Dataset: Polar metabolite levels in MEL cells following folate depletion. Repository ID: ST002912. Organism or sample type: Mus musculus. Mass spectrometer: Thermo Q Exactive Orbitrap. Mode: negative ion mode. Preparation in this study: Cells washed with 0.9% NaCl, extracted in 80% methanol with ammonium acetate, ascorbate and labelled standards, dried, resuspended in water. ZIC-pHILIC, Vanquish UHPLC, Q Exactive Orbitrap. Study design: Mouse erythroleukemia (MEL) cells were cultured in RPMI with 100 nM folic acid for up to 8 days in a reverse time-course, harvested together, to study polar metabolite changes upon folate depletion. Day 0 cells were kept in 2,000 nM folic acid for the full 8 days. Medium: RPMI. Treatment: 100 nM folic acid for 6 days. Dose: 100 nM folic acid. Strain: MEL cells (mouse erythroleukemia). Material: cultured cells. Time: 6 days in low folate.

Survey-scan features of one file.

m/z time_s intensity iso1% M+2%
188.987 177 6.7e4 - -
204.089 177 3.4e4 - -
385.095 177 2.6e4 - -
137.987 178 5.0e4 - -
122.033 180 3.8e5 - -
194.906 180 3.1e5 - -
133.087 180 9.1e4 - -
185.040 180 4.5e4 - -
235.954 180 3.4e4 - -
154.038 180 3.1e4 - -
185.046 180 2.7e4 - -
279.125 180 2.5e4 - -
178.051 180 2.2e4 - -
158.083 181 7.0e4 - -
190.055 183 2.4e5 9 -
273.092 183 8.3e4 - -
108.997 183 3.7e4 - -
223.603 183 2.9e4 - -
148.953 183 2.7e4 - -
169.051 183 2.4e4 - -
157.051 184 6.7e4 - -
85.066 184 5.1e4 - -
460.178 184 5.0e4 - -
292.892 184 4.4e4 - -
307.196 184 4.3e4 - -
448.214 184 4.3e4 - -
233.925 184 3.1e4 - -
157.015 184 2.9e4 - -
297.918 184 2.8e4 - -
186.078 184 2.4e4 - -
220.084 184 2.4e4 - -
150.002 184 2.4e4 - -
153.031 184 2.2e4 - -
177.093 184 2.2e4 - -
247.119 186 1.2e5 - -
98.949 186 5.8e4 - -
129.039 186 3.4e4 - -
228.994 186 3.1e4 - -
341.197 186 3.0e4 - -
292.047 186 2.6e4 - -
116.983 186 2.5e4 - -
432.183 186 2.4e4 - -
221.104 186 2.3e4 - -
105.056 187 5.5e4 - -
180.016 187 3.1e4 - -
228.932 188 8.3e4 - -
121.077 188 8.2e4 - -
121.034 188 5.5e4 - -
146.966 188 5.4e4 - -
194.088 188 3.2e4 - -
128.036 190 3.8e5 - -
205.036 190 3.5e5 10 -
131.035 190 1.3e5 - -
375.032 190 1.2e5 - -
189.077 190 3.8e4 - -
141.056 190 3.0e4 - -
353.073 190 2.9e4 - -
395.391 190 2.4e4 - -
186.114 191 1.4e5 - -
162.903 191 3.4e4 - -
161.046 193 3.6e5 8 -
173.046 193 3.3e4 - -
126.056 193 3.2e4 - -
176.021 194 1.8e5 29 -
317.115 194 3.4e4 - -
376.035 194 2.9e4 - -
192.104 194 2.6e4 - -
127.030 196 4.0e5 - -
125.036 196 5.9e4 - -
356.049 196 4.7e4 - -
201.125 196 4.3e4 - -
215.039 196 2.4e4 - -
128.036 197 4.1e5 - -
130.015 199 2.0e5 - -
146.028 199 5.1e4 - -
102.020 199 2.7e4 - -
381.233 199 2.4e4 - -
176.039 200 2.0e5 - -
132.049 200 2.9e4 - -
215.013 200 2.6e4 - -
183.034 200 2.3e4 - -
125.047 200 2.3e4 - -
174.013 200 2.3e4 - -
360.890 202 2.7e4 - -
94.978 203 7.8e4 - -
238.073 205 2.7e4 - -
227.104 205 2.7e4 - -
177.093 205 2.3e4 - -
87.045 206 4.7e5 - -
257.031 206 1.4e5 17 -
130.932 206 1.1e5 - -
250.948 206 6.0e4 - -
152.987 206 5.5e4 - -
101.989 206 3.5e4 - -
229.039 206 3.1e4 - -
145.984 206 2.9e4 - -
252.074 206 2.6e4 - -
328.926 206 2.3e4 - -
392.121 208 1.0e5 - -
220.029 208 8.5e4 - -
